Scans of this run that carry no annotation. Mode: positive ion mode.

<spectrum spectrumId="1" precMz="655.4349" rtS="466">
<peak_mz>104.949 123.005 181.056 182.865 235.115 237.090 244.930 281.082 293.117 306.868 312.142 313.147 337.095 353.164 443.297 445.264 446.264 460.288 461.293 462.304 519.261 587.552 653.334 653.373 653.432 653.565 655.435</peak_mz>
<ab>4.2 5.5 3.7 2.6 3.1 3.9 4.4 2.6 5.0 2.9 3.0 3.4 5.5 3.7 3.5 23.0 7.3 84.6 21.2 6.7 7.4 4.7 3.0 4.0 2.7 3.3 100.0</ab>
</spectrum>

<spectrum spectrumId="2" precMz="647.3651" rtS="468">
<peak_mz>177.020 237.089 255.100 335.174 343.166 462.287 585.519 587.548 588.553 608.418 609.420 610.431 644.550 645.343 645.421 645.464 645.497 645.534 647.364</peak_mz>
<ab>0.8 1.0 0.8 0.8 1.1 0.9 1.2 1.9 0.9 7.9 2.2 1.3 1.0 1.0 0.8 1.5 1.9 2.9 100.0</ab>
</spectrum>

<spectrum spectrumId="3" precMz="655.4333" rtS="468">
<peak_mz>123.001 137.032 166.977 176.039 184.860 209.053 228.124 255.104 268.982 293.158 337.094 338.094 365.149 445.266 446.266 447.265 460.290 461.292 462.295 519.260 571.496 587.547 653.352 653.536 655.434</peak_mz>
<ab>4.4 5.2 5.5 5.2 9.6 7.3 4.5 5.5 8.1 5.1 5.9 4.5 4.7 19.5 13.5 4.9 69.8 22.8 4.9 6.9 4.6 7.5 8.9 5.6 100.0</ab>
</spectrum>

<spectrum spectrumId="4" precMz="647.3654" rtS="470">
<peak_mz>137.022 181.059 183.039 184.861 186.969 209.052 249.129 261.085 267.101 305.117 337.091 338.098 349.151 349.270 519.378 585.540 587.552 588.554 608.421 609.421 644.395 644.518 645.322 645.471 645.544 647.366</peak_mz>
<ab>1.8 1.9 2.4 1.7 1.3 2.5 1.3 1.4 1.9 2.2 2.2 1.6 1.8 1.4 1.6 2.1 3.1 1.7 19.5 6.2 1.6 2.6 1.3 2.0 2.3 100.0</ab>
</spectrum>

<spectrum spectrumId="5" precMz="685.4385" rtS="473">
<peak_mz>519.259 685.438</peak_mz>
<ab>1.2 100.0</ab>
</spectrum>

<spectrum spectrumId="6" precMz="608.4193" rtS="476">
<peak_mz>104.950 123.003 132.950 179.041 186.966 196.967 197.053 235.107 246.900 267.098 271.035 277.161 310.299 337.091 343.208 349.188 549.295 605.409 606.306 606.589 608.419</peak_mz>
<ab>1.4 3.4 1.6 1.4 2.5 1.7 2.0 1.6 2.0 1.9 1.7 2.1 1.4 2.2 1.4 2.1 1.4 2.1 1.5 1.4 100.0</ab>
</spectrum>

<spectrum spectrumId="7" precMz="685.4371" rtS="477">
<peak_mz>519.258 685.438</peak_mz>
<ab>1.2 100.0</ab>
</spectrum>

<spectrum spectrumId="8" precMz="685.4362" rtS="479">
<peak_mz>519.261 685.437</peak_mz>
<ab>1.3 100.0</ab>
</spectrum>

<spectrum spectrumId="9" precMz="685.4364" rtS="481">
<peak_mz>519.256 685.436</peak_mz>
<ab>1.2 100.0</ab>
</spectrum>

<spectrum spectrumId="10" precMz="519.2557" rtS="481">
<peak_mz>80.900 104.951 123.004 137.019 160.986 176.986 181.056 184.857 186.969 193.052 195.069 209.055 211.078 223.070 233.092 237.085 263.168 307.128 419.295 437.197 444.382 446.385 459.338 516.438 517.374 517.420 517.460 519.257</peak_mz>
<ab>1.5 1.0 1.3 1.4 1.3 1.1 1.4 1.7 3.5 2.0 1.6 1.0 1.1 1.4 1.0 1.2 1.0 1.1 1.1 1.7 1.5 1.3 1.9 1.1 3.4 2.1 2.4 100.0</ab>
</spectrum>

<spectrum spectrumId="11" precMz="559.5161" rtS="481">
<peak_mz>123.004 132.948 172.948 175.005 186.964 191.001 195.077 235.104 251.061 255.097 313.146 337.092 395.203 486.431 519.264 557.351 557.422 559.515</peak_mz>
<ab>5.8 4.0 2.9 2.9 4.9 2.5 3.7 3.7 2.5 2.5 2.4 3.0 2.8 4.4 4.9 2.8 4.1 100.0</ab>
</spectrum>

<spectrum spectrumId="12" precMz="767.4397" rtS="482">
<peak_mz>102.085 107.926 109.056 120.927 163.977 167.955 175.103 176.037 193.057 194.972 198.948 237.102 268.979 351.207 532.012 603.539 608.406 625.527 626.513 685.438 686.440 687.442 723.497 764.514 765.425 765.471 765.519 765.559</peak_mz>
<ab>20.2 3.4 3.0 10.1 15.5 3.4 3.1 4.2 3.8 11.2 5.7 3.7 6.1 3.2 3.7 8.8 3.6 5.5 4.2 100.0 65.9 19.5 6.9 4.2 6.4 6.6 3.7 3.8</ab>
</spectrum>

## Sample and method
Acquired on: impact HD
Run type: blank
Title: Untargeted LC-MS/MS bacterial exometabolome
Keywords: Natural products
